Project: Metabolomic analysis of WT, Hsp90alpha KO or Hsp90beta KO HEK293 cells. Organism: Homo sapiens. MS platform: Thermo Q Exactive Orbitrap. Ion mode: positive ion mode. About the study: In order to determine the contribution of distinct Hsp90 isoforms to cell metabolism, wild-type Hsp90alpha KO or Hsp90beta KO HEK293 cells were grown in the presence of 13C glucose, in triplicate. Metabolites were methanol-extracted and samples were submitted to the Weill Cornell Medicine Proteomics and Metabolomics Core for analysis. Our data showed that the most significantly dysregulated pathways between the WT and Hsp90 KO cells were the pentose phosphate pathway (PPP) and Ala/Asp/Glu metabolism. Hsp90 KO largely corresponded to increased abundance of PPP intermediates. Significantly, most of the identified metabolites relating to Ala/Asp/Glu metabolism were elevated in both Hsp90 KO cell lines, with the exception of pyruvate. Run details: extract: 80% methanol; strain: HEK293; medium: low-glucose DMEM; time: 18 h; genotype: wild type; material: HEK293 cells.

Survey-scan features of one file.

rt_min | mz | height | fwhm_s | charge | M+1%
11.54 | 285.119 | 9.1e5 | 15 | 1 | 14
11.56 | 102.128 | 5.7e6 | 18 | - | -
11.56 | 330.072 | 3.0e6 | 37 | 1 | 10
11.56 | 84.044 | 1.2e6 | 14 | - | -
11.58 | 134.045 | 7.7e6 | 13 | 1 | 8
11.58 | 102.055 | 1.4e6 | 7 | - | -
11.60 | 147.076 | 2.6e6 | 43 | 1 | 7
11.62 | 249.108 | 7.5e5 | 11 | 1 | 12
11.62 | 120.065 | 7.3e5 | 111 | - | -
11.62 | 219.097 | 5.9e5 | 11 | 1 | 10
11.64 | 156.077 | 3.1e6 | 45 | - | -
11.64 | 255.058 | 8.0e5 | 10 | 1 | 10
11.64 | 104.070 | 5.8e5 | 57 | - | -
11.64 | 233.077 | 5.4e5 | 12 | - | -
11.66 | 80.049 | 6.1e5 | 7 | 1 | 10
11.68 | 212.053 | 2.5e6 | 10 | 1 | 9
11.68 | 271.103 | 8.3e5 | 14 | 1 | 12
11.68 | 204.086 | 5.1e5 | 12 | 1 | 10
11.68 | 190.071 | 4.3e5 | 12 | 1 | 9
11.70 | 285.069 | 5.5e5 | 11 | - | -
11.70 | 164.055 | 4.0e5 | 13 | - | -
11.76 | 316.133 | 3.7e6 | 14 | 1 | 9
11.76 | 310.113 | 1.9e6 | 14 | 1 | 14
11.76 | 80.049 | 6.0e5 | 7 | - | -
11.78 | 239.069 | 1.3e6 | 13 | 1 | 8
11.78 | 298.122 | 6.5e5 | 16 | - | -
11.78 | 277.139 | 4.5e5 | 12 | 1 | 16
11.80 | 209.059 | 6.3e5 | 13 | 1 | 7
11.80 | 304.161 | 4.0e5 | 12 | 1 | 12
11.82 | 245.056 | 2.9e6 | 10 | 1 | 8
11.82 | 276.119 | 9.1e5 | 12 | 1 | 14
11.84 | 445.141 | 5.2e5 | 8 | 1 | 18
11.86 | 223.074 | 3.8e7 | 11 | 1 | 8
11.86 | 102.128 | 5.5e6 | 5 | - | -
11.86 | 134.027 | 1.2e6 | 11 | 1 | 5
11.86 | 226.084 | 6.8e5 | 11 | 1 | 6
11.86 | 118.086 | 5.8e5 | 8 | 1 | 7
11.88 | 337.171 | 1.1e6 | 13 | 1 | 14
11.88 | 176.031 | 6.4e5 | 11 | - | -
11.90 | 434.110 | 2.9e6 | 8 | 1 | 13
11.90 | 343.191 | 2.5e6 | 13 | 1 | 6
11.90 | 132.077 | 2.1e6 | 6 | - | -
11.90 | 519.127 | 3.9e5 | 18 | 1 | 15
11.92 | 645.145 | 7.4e5 | 8 | 1 | 20
11.92 | 445.060 | 3.8e5 | 20 | - | -
11.94 | 315.185 | 1.1e6 | 16 | 1 | 10
11.94 | 309.165 | 5.2e5 | 18 | 1 | 13
11.98 | 102.128 | 5.6e6 | 14 | - | -
11.98 | 212.051 | 5.9e5 | 16 | - | -
11.98 | 212.057 | 3.9e5 | 13 | - | -
12.00 | 634.114 | 4.2e6 | 11 | 1 | 16
12.00 | 845.149 | 1.5e6 | 11 | 1 | 23
12.00 | 234.025 | 5.8e5 | 25 | - | -
12.00 | 343.112 | 5.2e5 | 10 | 1 | 4
12.02 | 212.043 | 1.4e8 | 13 | 1 | 4
12.02 | 423.078 | 1.4e7 | 13 | 1 | 9
12.02 | 132.077 | 6.3e6 | 16 | 1 | 4
12.02 | 130.159 | 3.6e6 | 40 | - | -
12.02 | 83.060 | 2.3e6 | 126 | - | -
12.02 | 213.040 | 1.6e6 | 13 | 1 | 2
12.02 | 132.102 | 8.7e5 | 45 | - | -
12.02 | 395.109 | 7.7e5 | 16 | 1 | 11
12.02 | 264.039 | 7.6e5 | 24 | - | -
12.02 | 114.066 | 7.3e5 | 18 | - | -
12.02 | 118.086 | 6.4e5 | 13 | - | -
12.02 | 195.016 | 5.8e5 | 14 | - | -
12.02 | 194.032 | 4.0e5 | 13 | - | -
12.04 | 81.045 | 7.8e5 | 275 | - | -
12.04 | 325.043 | 5.5e5 | 12 | 1 | 16
12.04 | 330.059 | 4.2e5 | 12 | 1 | 6
12.06 | 476.164 | 3.4e6 | 16 | 1 | 13
12.06 | 212.094 | 1.8e6 | 16 | 1 | 9
12.06 | 470.143 | 1.5e6 | 16 | 1 | 17
12.06 | 639.072 | 1.1e6 | 13 | 1 | 18
12.06 | 850.107 | 4.1e5 | 12 | 1 | 27
12.08 | 80.049 | 6.2e5 | 16 | - | -
12.08 | 205.082 | 5.7e5 | 24 | - | -
12.08 | 263.123 | 3.8e5 | 13 | - | -
12.12 | 132.102 | 7.4e5 | 326 | - | -
12.14 | 433.053 | 1.9e6 | 16 | 1 | 16
12.14 | 625.115 | 9.0e5 | 12 | 1 | 19
12.14 | 819.124 | 5.0e5 | 10 | 1 | 27
12.16 | 428.036 | 8.2e6 | 16 | 1 | 12
12.16 | 613.105 | 6.7e5 | 14 | - | -
12.16 | 431.046 | 6.2e5 | 14 | - | -
12.16 | 242.642 | 5.0e5 | 11 | 2 | 28
12.18 | 608.088 | 2.6e6 | 13 | 1 | 20
12.18 | 391.147 | 1.0e6 | 12 | 1 | 9
12.18 | 136.062 | 9.3e5 | 33 | - | -
12.18 | 614.108 | 5.0e5 | 13 | 1 | 28
12.18 | 385.127 | 4.9e5 | 12 | 1 | 16
12.18 | 249.054 | 3.9e5 | 8 | - | -
12.20 | 204.087 | 1.5e7 | 11 | 1 | 8
12.20 | 186.076 | 4.2e6 | 11 | 1 | 8
12.20 | 210.107 | 3.0e6 | 11 | 1 | 3
12.20 | 192.096 | 7.5e5 | 11 | - | -
12.20 | 706.065 | 5.1e5 | 10 | 1 | 23
12.20 | 126.055 | 4.8e5 | 19 | - | -
12.22 | 138.055 | 2.3e6 | 11 | 1 | 8
12.22 | 144.065 | 8.6e5 | 11 | 1 | 6
